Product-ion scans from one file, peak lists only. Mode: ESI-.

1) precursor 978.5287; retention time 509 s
m/e,Relative
78.9587,30.3
89.0360,2.6
96.9696,100.0
142.0202,2.2
176.9357,19.2
194.9465,5.9
256.7723,2.7
326.4056,2.7
380.1769,2.7
561.9398,2.9
917.9275,3.3

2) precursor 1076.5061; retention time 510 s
m/e,Relative
78.9588,32.6
96.9696,100.0
176.9363,19.4
194.9471,15.7
287.0993,2.0
861.0751,3.0
880.5530,12.3
968.0232,2.0

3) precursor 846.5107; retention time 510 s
m/e,Relative
140.0119,3.1
196.0380,3.3
285.2588,2.3
303.2334,53.6
305.2481,7.4
329.2488,100.0
330.2509,2.2
436.2836,12.6
462.2996,10.6
748.5323,46.3

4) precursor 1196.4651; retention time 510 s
m/e,Relative
96.9697,40.7
198.9183,52.9
216.9285,100.0
237.8037,4.3
254.0733,4.4
314.9068,7.7
421.8903,5.7
786.7299,5.4

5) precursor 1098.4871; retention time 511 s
m/e,Relative
78.9588,24.9
96.9695,44.4
142.8615,4.3
176.9357,5.0
198.9181,68.8
216.9285,100.0
277.9219,4.5
365.3331,4.3
468.4146,4.7
559.5308,4.6
591.0090,4.6
625.3937,4.6
627.6843,5.3

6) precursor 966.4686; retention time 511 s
m/e,Relative
78.9584,38.4
96.9697,75.5
170.0455,10.4
198.9184,16.7
239.9505,9.4
303.2328,100.0
329.2493,88.8
391.0984,11.0
436.2830,16.2
748.5361,92.3
868.4924,45.0

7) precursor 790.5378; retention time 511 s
m/e,Relative
62.0149,10.8
75.0120,9.6
96.0686,10.7
120.0332,11.6
120.9370,9.6
160.1200,10.7
162.9214,11.9
254.2213,17.3
281.2494,100.0
282.2482,12.0
303.2336,44.8
313.9756,11.5
315.7886,11.3
329.2490,79.6
598.6694,14.1
658.3468,15.4
730.5520,14.3
790.5416,15.0

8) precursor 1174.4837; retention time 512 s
m/e,Relative
96.9696,100.0
176.9368,22.4
194.9469,44.4
195.1522,13.3
198.1929,11.7
461.3051,13.1
880.5469,19.4

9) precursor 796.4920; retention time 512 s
m/e,Relative
88.0904,3.0
90.9157,2.9
253.2178,100.0
257.9818,3.3
281.2484,13.1
462.2985,4.2
698.5129,15.7
754.8516,3.4
781.1243,4.0

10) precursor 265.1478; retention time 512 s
m/e,Relative
63.9248,0.8
86.1003,0.9
94.9293,0.9
96.9601,31.2
118.1406,1.0
261.8129,1.0
265.1480,100.0

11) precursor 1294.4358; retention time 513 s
m/e,Relative
91.0879,7.9
91.9684,8.7
96.9696,15.9
198.9181,55.9
216.9287,100.0
314.9052,10.9
436.2754,10.4
643.5642,8.9
816.3107,9.1
980.5038,11.6

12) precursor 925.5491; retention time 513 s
m/e,Relative
78.9588,30.2
96.9696,100.0
176.9364,9.6
194.9460,9.0
292.2444,2.5
679.7032,2.4
715.5807,12.2
827.5684,14.9

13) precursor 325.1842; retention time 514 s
m/e,Relative
89.0432,0.9
91.0349,0.9
153.0458,0.8
182.2149,0.8
183.0120,1.8
255.8453,0.9
325.1845,100.0

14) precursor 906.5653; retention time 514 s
m/e,Relative
78.9588,28.1
96.9696,100.0
301.3422,2.1
425.7835,2.4

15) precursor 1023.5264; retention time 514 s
m/e,Relative
78.9586,29.2
96.9696,100.0
162.0846,4.4
194.9469,8.5
273.1211,5.3
289.2896,4.1
300.6733,4.6
413.2529,5.4
447.8061,4.9
451.8687,6.0
664.0558,5.6
715.5754,9.1
802.2349,5.9
827.5728,45.7
857.0176,5.6
930.5728,4.9

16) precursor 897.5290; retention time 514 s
m/e,Relative
71.9198,2.9
90.9786,3.8
96.9603,6.5
152.9950,4.4
171.0063,3.9
283.2649,35.3
302.3755,3.8
305.2488,100.0
306.0806,3.7
317.1212,4.9
411.6852,4.5
539.7773,4.0
541.2762,4.1
762.1376,4.2
799.5485,57.8

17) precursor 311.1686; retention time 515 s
m/e,Relative
98.8986,0.6
142.8934,0.7
183.0121,2.6
309.2426,0.7
311.1690,100.0

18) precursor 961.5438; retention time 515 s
m/e,Relative
70.9995,11.3
73.9448,10.4
84.9672,9.9
96.9605,18.4
163.1303,12.7
241.0116,15.6
281.2487,26.8
283.2643,44.8
592.6475,14.3
782.3137,12.0
863.5619,100.0

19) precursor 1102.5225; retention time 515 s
m/e,Relative
78.9587,41.1
96.9696,100.0
122.8437,3.3
176.9359,16.7
194.9464,22.8
443.7142,4.3
652.5041,3.5
906.5761,6.3

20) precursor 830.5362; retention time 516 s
m/e,Relative
78.9588,29.0
96.9696,100.0
255.2328,6.4
305.2484,4.1
306.2533,4.8

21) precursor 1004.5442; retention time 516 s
m/e,Relative
78.9587,30.8
96.9696,100.0
118.1356,2.4
176.9359,18.9
194.9466,10.9
653.0615,3.3
755.1855,4.3
964.2110,3.2

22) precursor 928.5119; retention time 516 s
m/e,Relative
78.9588,25.3
96.9696,100.0
176.9360,18.1
194.9467,11.6
830.5272,2.9

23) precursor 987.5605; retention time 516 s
m/e,Relative
78.9588,4.3
96.9601,28.6
152.9959,12.5
223.0010,4.6
241.0122,21.2
283.2644,32.3
297.0381,3.5
307.2643,38.6
419.2557,8.1
581.3043,5.9
889.5853,100.0
889.7640,3.5
890.5908,3.5

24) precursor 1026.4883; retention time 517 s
m/e,Relative
78.9588,27.1
96.9696,100.0
176.9362,23.1
194.9468,24.9
198.9175,3.9
233.1724,2.5
495.1769,2.3
830.5301,13.7

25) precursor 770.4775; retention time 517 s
m/e,Relative
253.2173,100.0
254.2205,3.0
436.2845,3.7
672.4983,25.7

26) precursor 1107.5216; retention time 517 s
m/e,Relative
152.9955,2.9
241.0123,9.5
262.8527,2.6
283.2641,15.6
307.2643,18.3
406.4609,2.5
419.2600,4.0
499.5540,3.4
581.3115,4.1
759.3423,3.3
835.6382,3.1
873.4562,2.6
889.5859,100.0

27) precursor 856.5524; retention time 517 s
m/e,Relative
78.9587,26.8
96.9696,100.0
281.2488,5.2
282.2518,4.9
305.2496,8.0
306.2530,9.5
307.2553,3.3
796.5835,3.4

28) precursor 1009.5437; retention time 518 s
m/e,Relative
116.8956,6.7
241.0112,28.1
283.2643,29.4
307.2643,26.2
400.8517,6.3
419.2589,7.5
889.5849,100.0
890.5940,8.0

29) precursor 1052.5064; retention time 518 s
m/e,Relative
78.9587,35.0
96.9696,100.0
176.9362,25.5
194.9469,20.8
856.5501,13.7

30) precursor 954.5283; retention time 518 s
m/e,Relative
78.9588,26.6
96.9696,100.0
176.9361,18.8
194.9468,11.3
856.5485,2.6

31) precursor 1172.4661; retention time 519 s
m/e,Relative
85.9884,2.2
96.9696,37.2
136.8554,2.6
176.9350,4.9
198.9181,58.7
216.9285,100.0
296.8962,3.3
314.9062,22.4
330.0541,2.4
389.4113,2.9
892.2732,2.9
1146.2139,3.0

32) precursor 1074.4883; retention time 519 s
m/e,Relative
78.9586,21.1
96.9696,47.2
157.8237,2.1
176.9359,4.4
188.2267,2.1
194.9466,2.9
198.9183,63.0
216.9285,100.0
273.7242,2.4
280.7911,2.1
314.9053,5.1
531.9384,2.7

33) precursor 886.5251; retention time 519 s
m/e,Relative
78.9588,18.7
96.9697,3.2
152.9959,43.1
174.8944,2.0
281.2485,29.8
283.2646,100.0
417.2397,4.0
419.2575,44.9
437.2656,14.8
701.5159,59.5
702.5165,2.5
788.5444,21.3

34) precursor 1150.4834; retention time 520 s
m/e,Relative
90.9115,5.6
96.9696,100.0
176.9366,37.4
194.9467,52.8
276.1928,5.7
622.5129,6.8
755.2631,6.1
856.5485,34.4
901.4599,6.1
1040.1572,6.6

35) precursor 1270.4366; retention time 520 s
m/e,Relative
96.9696,9.6
154.0141,6.4
170.9346,5.5
198.9182,46.4
216.9287,100.0
314.9049,10.3
1219.6141,6.6

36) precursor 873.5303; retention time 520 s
m/e,Relative
96.9602,4.9
112.9858,11.3
152.9957,6.9
281.2487,100.0
282.2510,2.3
283.2642,39.2
511.3030,2.4
775.5526,55.9

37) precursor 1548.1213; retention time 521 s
m/e,Relative
112.8998,2.4
145.0672,2.3
152.9958,26.5
166.5137,2.6
194.4193,2.8
237.3522,2.7
281.2484,32.0
283.2639,92.6
286.4216,3.4
417.2397,5.4
419.2583,40.4
434.4331,4.2
437.2663,21.8
466.9243,4.0
701.5134,100.0
788.5474,55.2
1521.2860,4.2

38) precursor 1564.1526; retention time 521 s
m/e,Relative
255.2331,35.7
281.2487,100.0
480.3101,5.1
744.5573,89.9
804.5798,2.9

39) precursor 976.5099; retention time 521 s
m/e,Relative
78.9586,27.9
96.9697,75.4
198.9179,100.0
213.8381,4.3
216.9285,83.6
249.8219,4.9
361.7946,5.5
387.9183,4.5
681.6365,5.1
710.5725,5.4

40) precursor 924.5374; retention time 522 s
m/e,Relative
78.9587,23.5
90.9095,2.2
96.9696,100.0
164.9570,67.1
582.8883,2.3
629.2704,2.5
715.9568,2.6
882.5143,2.4

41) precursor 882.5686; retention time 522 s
m/e,Relative
74.9984,3.4
78.9586,24.7
96.9697,100.0
343.6913,3.9
536.1080,3.5

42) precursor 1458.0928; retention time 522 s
m/e,Relative
127.0988,11.0
138.9038,11.0
139.8795,12.6
140.1072,11.0
171.9626,12.0
177.9549,10.7
202.2281,10.2
252.7950,11.9
253.2181,43.7
279.2333,100.0
280.2355,25.7
302.8943,11.5
617.8511,13.6
698.5113,44.3
699.5183,44.0
828.8065,12.8

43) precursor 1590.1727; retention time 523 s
m/e,Relative
160.9344,2.5
199.2946,2.8
202.4141,3.2
218.2477,3.4
231.4425,3.3
250.4092,3.6
255.2331,18.3
255.5012,3.4
281.2484,100.0
444.8477,3.8
744.5596,29.2
770.5730,47.1
1004.5632,4.4

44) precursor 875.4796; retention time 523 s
m/e,Relative
67.0719,5.1
112.9853,7.0
115.9210,5.8
152.9958,12.9
281.2484,99.1
282.2518,73.5
283.2622,59.1
284.2684,30.0
285.2712,9.3
322.1826,6.8
777.5616,100.0
875.4797,11.5

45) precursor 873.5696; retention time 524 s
m/e,Relative
112.9858,10.2
152.9958,8.5
281.2487,100.0
282.2527,3.2
283.2645,35.7
419.2589,2.8
493.2950,2.5
511.3040,2.6
775.5526,54.5
776.5584,4.4

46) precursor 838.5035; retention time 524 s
m/e,Relative
78.9589,2.5
140.0122,2.1
255.2329,33.5
283.2648,2.1
305.2491,100.0
306.2533,2.3
452.2786,6.4
740.5264,19.1
751.5297,2.2

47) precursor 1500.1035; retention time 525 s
m/e,Relative
104.8142,7.7
119.3985,9.1
171.6724,9.1
225.1033,10.6
255.2329,43.3
256.2350,8.1
262.6283,8.4
305.2492,100.0
306.2532,35.4
354.7144,8.0
374.7451,7.8
740.5284,15.4
741.5272,33.2
1183.0063,10.9

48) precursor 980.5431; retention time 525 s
m/e,Relative
78.9588,30.6
96.9696,100.0
176.9360,16.8
194.9462,9.9
882.5651,2.4

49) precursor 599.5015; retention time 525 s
m/e,Relative
61.9878,100.0

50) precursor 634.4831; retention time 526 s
m/e,Relative
78.9587,27.3
96.9603,30.4
96.9696,100.0

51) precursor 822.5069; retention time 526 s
m/e,Relative
61.9877,4.7
62.0401,2.5
91.0251,2.8
144.0636,2.8
252.2735,3.0
279.2332,100.0
281.2485,18.2
363.3410,3.1
462.2980,4.9
724.5302,33.2
798.3538,3.1

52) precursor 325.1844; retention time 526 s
m/e,Relative
56.9169,1.0
109.0922,0.9
183.0117,1.5
241.8016,1.2
325.1845,100.0

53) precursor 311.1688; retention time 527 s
m/e,Relative
91.3244,1.8
95.6436,1.1
110.8446,0.9
183.0123,1.6
311.1692,100.0

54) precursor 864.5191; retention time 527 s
m/e,Relative
140.0117,4.3
196.0376,4.1
241.0118,2.3
281.2488,49.9
282.2531,2.2
283.2634,4.4
305.2490,100.0
306.2514,3.7
478.2925,2.4
766.5424,23.1

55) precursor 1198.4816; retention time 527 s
m/e,Relative
96.9696,40.8
176.9364,5.1
194.9455,4.1
198.9180,69.0
204.2539,4.1
216.9285,100.0
249.2037,3.8
314.9058,14.7

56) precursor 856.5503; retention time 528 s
m/e,Relative
78.9587,27.8
96.9696,100.0
281.2480,3.8

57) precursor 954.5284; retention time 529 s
m/e,Relative
78.9587,31.2
96.9696,100.0
176.9360,18.7
194.9467,11.2

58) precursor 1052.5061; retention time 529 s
m/e,Relative
72.9980,2.0
78.9587,31.3
82.8893,2.3
96.9696,100.0
172.1907,2.5
176.9362,25.9
194.9463,17.6
215.0630,2.3
231.9314,2.6
365.9866,2.5
506.7993,2.9
589.7032,2.4
592.9882,2.6
856.5649,16.3

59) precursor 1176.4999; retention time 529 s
m/e,Relative
89.9413,6.7
96.9697,100.0
176.9366,36.6
194.9467,35.3
208.0325,7.4
319.9812,8.4
569.2597,7.3
628.6437,8.6
706.4928,7.8
882.5656,35.7
939.0328,8.1

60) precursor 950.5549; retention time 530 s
m/e,Relative
78.9587,27.3
96.9695,100.0
164.9572,66.2
195.9398,4.6
237.1849,5.2
537.0654,8.5
664.4644,5.2
828.9930,5.4
862.4245,5.5
877.8062,5.7

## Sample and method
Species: Homo sapiens
Instrument: Thermo Q Exactive Orbitrap
Method: negative polarity, reversed-phase C18
Strain: LNCaP AI
Extract: butanol-methanol (1:1)
Material: LNCaP AI cells
Sample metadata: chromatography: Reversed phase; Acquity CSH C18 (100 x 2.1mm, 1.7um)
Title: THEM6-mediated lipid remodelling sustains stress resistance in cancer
